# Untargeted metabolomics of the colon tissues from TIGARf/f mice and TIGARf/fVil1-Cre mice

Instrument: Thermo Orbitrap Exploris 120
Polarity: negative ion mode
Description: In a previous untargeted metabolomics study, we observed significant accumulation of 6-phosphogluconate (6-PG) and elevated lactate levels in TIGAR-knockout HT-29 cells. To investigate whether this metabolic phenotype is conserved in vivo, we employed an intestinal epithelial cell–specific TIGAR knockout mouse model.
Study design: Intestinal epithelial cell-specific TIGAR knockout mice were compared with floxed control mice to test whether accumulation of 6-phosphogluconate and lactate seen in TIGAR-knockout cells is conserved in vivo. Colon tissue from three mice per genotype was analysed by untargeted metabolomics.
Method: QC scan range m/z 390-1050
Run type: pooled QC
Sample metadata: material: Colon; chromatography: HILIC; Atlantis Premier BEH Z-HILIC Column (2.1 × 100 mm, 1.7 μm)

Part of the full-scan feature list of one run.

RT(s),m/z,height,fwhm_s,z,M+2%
243,504.2628,3.4e4,5,1,-
243,466.1228,3.1e4,3,-,-
243,947.0447,3.1e4,2,-,-
243,882.0568,2.6e4,2,-,-
243,568.9889,2.4e4,3,-,-
243,715.9863,2.3e4,2,-,-
243,598.9420,1.3e4,2,-,-
243,440.2230,1.1e4,2,-,-
244,806.1056,5.8e4,2,-,-
244,740.0764,5.8e4,2,-,-
244,803.0243,5.4e4,1,-,-
244,735.0580,5.0e4,3,1,27
244,867.0398,5.0e4,2,-,-
244,629.0100,4.9e4,2,-,-
244,587.9554,3.3e4,2,-,-
244,675.0842,3.2e4,2,-,-
244,651.9705,3.2e4,3,-,-
244,604.0353,3.1e4,2,-,-
244,776.0033,3.0e4,1,-,-
244,1014.0351,2.9e4,2,-,-
244,950.0198,2.9e4,3,-,-
244,624.9513,2.8e4,3,-,-
244,817.0619,2.7e4,2,-,-
244,672.0019,2.6e4,3,-,-
244,888.1111,2.5e4,2,-,-
244,631.0065,2.5e4,2,-,-
244,477.9551,2.5e4,5,-,-
244,883.0112,2.4e4,1,-,-
244,751.0310,2.4e4,2,-,-
244,589.0213,2.3e4,2,-,-
244,686.0385,2.3e4,2,-,-
244,638.9286,2.3e4,3,-,-
244,923.0038,2.3e4,1,-,-
244,736.0183,2.2e4,2,-,-
244,564.0169,1.9e4,3,-,-
244,898.0265,1.4e4,2,-,-
244,1030.0093,1.4e4,2,-,-
244,787.9221,1.1e4,3,-,-
244,670.0644,5.7e4,3,-,-
244,441.0644,5.4e4,3,-,-
